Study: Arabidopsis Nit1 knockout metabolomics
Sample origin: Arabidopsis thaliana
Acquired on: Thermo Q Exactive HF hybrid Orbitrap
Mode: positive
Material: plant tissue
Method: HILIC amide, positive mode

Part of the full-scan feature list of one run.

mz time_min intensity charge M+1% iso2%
435.137 9.62 1.4e6 1 21 -
120.066 9.62 1.2e6 - - -
204.135 9.65 9.0e6 1 9 -
88.076 9.65 7.2e6 - - -
120.066 9.65 1.2e6 - - -
343.124 9.66 2.6e6 - - -
84.045 9.66 2.5e6 - - -
221.150 9.66 1.9e6 1 12 -
123.055 9.66 2.4e6 - - -
538.128 9.66 1.9e6 1 23 -
286.140 9.67 4.6e6 1 16 6
100.076 9.68 7.3e6 - - -
471.183 9.68 4.2e6 1 17 -
393.235 9.68 4.1e6 1 16 -
221.114 9.68 2.4e6 1 7 -
249.064 9.68 1.2e6 1 9 -
123.055 9.68 8.0e6 1 6 -
248.088 9.68 2.1e6 1 13 -
332.562 9.69 9.1e6 2 24 -
147.077 9.70 9.8e6 - - -
88.076 9.70 5.9e6 1 6 -
290.099 9.70 4.1e6 1 12 2
308.109 9.70 3.3e6 1 15 -
406.146 9.70 2.4e6 - - -
258.110 9.70 2.3e6 1 10 -
309.130 9.70 1.5e6 1 17 -
136.062 9.70 1.4e6 - - -
401.061 9.70 1.3e6 - - -
84.045 9.70 2.7e6 - - -
298.097 9.70 2.3e6 1 13 -
472.167 9.70 1.4e6 1 20 -
98.984 9.72 9.8e6 - - -
207.006 9.72 6.7e6 1 7 -
521.067 9.72 6.5e6 1 14 4
109.029 9.72 1.9e6 - - -
455.151 9.72 1.6e6 1 19 -
444.103 9.72 1.3e6 - - -
106.050 9.72 1.2e6 - - -
130.050 9.73 9.3e6 1 6 -
277.140 9.73 7.6e6 1 12 -
200.032 9.73 7.1e6 1 4 -
502.117 9.73 6.2e6 1 15 8
332.146 9.73 4.8e6 1 15 -
302.117 9.73 1.4e6 - - -
303.119 9.73 1.3e6 - - -
460.062 9.73 1.3e6 - - -
248.124 9.73 5.1e6 1 11 -
119.082 9.74 4.3e6 1 6 -
293.117 9.74 2.7e6 1 12 36
231.098 9.74 1.3e6 - - -
293.098 9.74 1.2e6 1 16 -
306.654 9.74 1.1e6 - - -
595.104 9.75 2.3e6 1 13 -
180.088 9.75 1.3e6 - - -
83.767 9.75 1.3e6 - - -
344.146 9.75 1.2e6 1 17 -
237.091 9.75 1.1e6 1 10 -
116.071 9.75 5.4e6 - - -
102.055 9.76 5.8e6 - - -
305.135 9.76 2.8e6 1 14 -
205.118 9.76 2.1e6 - - -
74.097 9.76 2.0e6 1 5 -
285.120 9.76 1.8e6 1 12 -
304.151 9.77 5.6e6 1 12 -
304.162 9.77 4.5e6 1 9 -
276.156 9.77 2.3e6 1 13 -
177.087 9.78 1.6e6 - - -
279.155 9.78 1.1e6 - - -
100.076 9.78 7.2e6 - - -
102.055 9.78 5.4e6 - - -
265.140 9.78 1.9e6 - - -
262.140 9.78 1.7e6 - - -
233.125 9.78 1.5e6 - - -
420.162 9.78 1.3e6 - - -
216.207 9.78 1.2e6 1 13 -
359.085 9.80 2.0e6 1 15 -
458.151 9.80 1.7e6 1 17 -
428.140 9.80 1.7e6 1 22 -
301.654 9.80 1.3e6 2 26 -
662.215 9.81 2.0e6 1 29 5
405.162 9.81 1.2e6 1 22 -
223.075 9.81 1.2e6 1 15 -
301.224 9.81 2.0e6 1 16 -
513.096 9.81 1.9e6 1 16 -
391.150 9.81 1.3e6 - - -
100.076 9.82 6.9e6 - - -
133.028 9.82 4.8e6 - - -
207.098 9.82 3.0e6 1 7 -
422.087 9.82 1.3e6 1 18 -
272.099 9.82 1.2e6 - - -
246.218 9.83 1.1e6 - - -
210.061 9.84 1.4e6 - - -
262.140 9.84 5.0e6 1 12 -
290.146 9.84 2.9e6 1 11 -
168.066 9.86 6.6e6 1 10 -
88.076 9.86 6.1e6 - - -
251.160 9.86 1.1e6 1 9 -
144.066 9.87 8.1e6 1 5 -
608.089 9.87 3.3e6 1 24 7
126.055 9.87 2.7e6 - - -
96.044 9.87 2.7e6 - - -
298.188 9.88 2.6e6 1 13 -
74.097 9.89 1.9e6 - - -
340.081 9.89 1.5e6 - - -
180.088 9.90 6.1e6 1 8 -
359.085 9.90 2.0e6 1 11 -
100.076 9.91 7.8e6 - - -
88.076 9.91 6.5e6 - - -
469.214 9.91 1.8e6 1 19 -
486.146 9.91 5.1e6 1 16 4
323.109 9.91 3.1e6 1 9 -
293.700 9.93 1.4e6 2 33 -
309.166 9.94 2.2e6 1 13 -
390.080 9.94 2.7e6 1 14 -
422.036 9.94 1.9e6 - - -
295.150 9.95 1.8e6 1 16 -
455.151 9.97 2.3e6 1 17 -
414.125 9.97 2.0e6 - - -
129.037 9.97 1.2e6 - - -
428.037 9.97 7.0e6 1 11 2
88.076 9.97 6.6e6 1 6 -
444.135 9.97 4.8e6 1 15 -
116.071 9.97 4.5e6 - - -
118.086 9.97 3.2e6 - - -
84.045 9.97 2.8e6 1 6 -
136.062 9.97 2.5e6 - - -
536.183 9.97 2.3e6 1 21 -
205.082 9.97 2.0e6 1 9 -
240.072 9.97 1.5e6 1 11 -
379.612 9.97 1.3e6 - - -
308.091 9.97 1.1e6 - - -
130.050 9.98 9.2e6 - - -
147.076 9.98 9.1e6 - - -
102.055 9.98 2.8e6 - - -
375.080 9.98 1.8e6 1 12 -
196.064 9.98 1.5e6 - - -
471.146 9.99 4.9e6 1 16 -
497.116 9.99 2.6e6 2 60 -
177.087 9.99 2.1e6 - - -
118.065 9.99 1.7e6 1 11 -
76.036 10.00 9.5e6 - - -
76.037 10.00 5.9e6 - - -
261.037 10.00 2.7e6 - - -
185.092 10.00 1.8e6 - - -
370.702 10.00 1.6e6 2 48 -
76.287 10.00 1.2e6 - - -
76.036 10.01 6.5e6 - - -
720.846 10.01 1.9e6 2 90 -
326.120 10.02 8.9e6 1 22 13
480.900 10.02 5.5e6 3 61 -
218.187 10.02 3.3e6 - - -
455.235 10.02 2.0e6 - - -
261.193 10.02 1.2e6 - - -
112.112 10.03 5.7e6 - - -
301.224 10.03 2.4e6 - - -
83.037 10.03 1.2e6 - - -
223.989 10.04 8.9e6 - - -
129.020 10.04 8.8e6 1 8 4
355.980 10.04 3.7e6 - - -
91.542 10.04 3.4e6 - - -
337.970 10.04 3.1e6 - - -
82.014 10.04 2.8e6 1 13 19
83.536 10.04 2.7e6 - - -
146.030 10.04 2.7e6 1 13 15
225.987 10.04 2.6e6 1 14 -
224.990 10.04 2.5e6 - - -
423.955 10.04 1.6e6 - - -
356.982 10.04 1.5e6 - - -
179.981 10.04 1.4e6 - - -
71.029 10.04 1.4e6 - - -
357.977 10.04 1.3e6 1 32 -
339.967 10.04 1.3e6 1 33 -
338.971 10.04 1.2e6 - - -
86.993 10.04 1.1e6 - - -
323.091 10.04 1.1e6 1 12 -
123.040 10.04 5.7e6 1 16 16
316.978 10.04 5.6e6 1 31 32
192.062 10.04 4.7e6 1 9 17
221.008 10.04 4.5e6 1 15 15
95.044 10.04 2.5e6 - - -
244.024 10.04 2.4e6 1 17 18
155.030 10.04 1.9e6 - - -
309.975 10.04 1.8e6 - - -
73.532 10.04 1.7e6 - - -
378.996 10.04 1.7e6 - - -
657.007 10.04 1.4e6 1 39 -
94.545 10.04 1.4e6 - - -
83.039 10.04 1.3e6 - - -
425.953 10.04 1.3e6 1 32 -
424.956 10.04 1.3e6 - - -
675.018 10.04 1.2e6 1 44 -
286.959 10.04 1.2e6 - - -
68.982 10.04 1.2e6 - - -
94.547 10.04 1.2e6 - - -
584.090 10.05 8.2e6 1 16 -
422.036 10.05 4.9e6 1 13 -
83.038 10.05 2.1e6 - - -
72.081 10.07 5.6e6 - - -
100.076 10.07 6.9e6 - - -
214.140 10.07 1.2e6 - - -
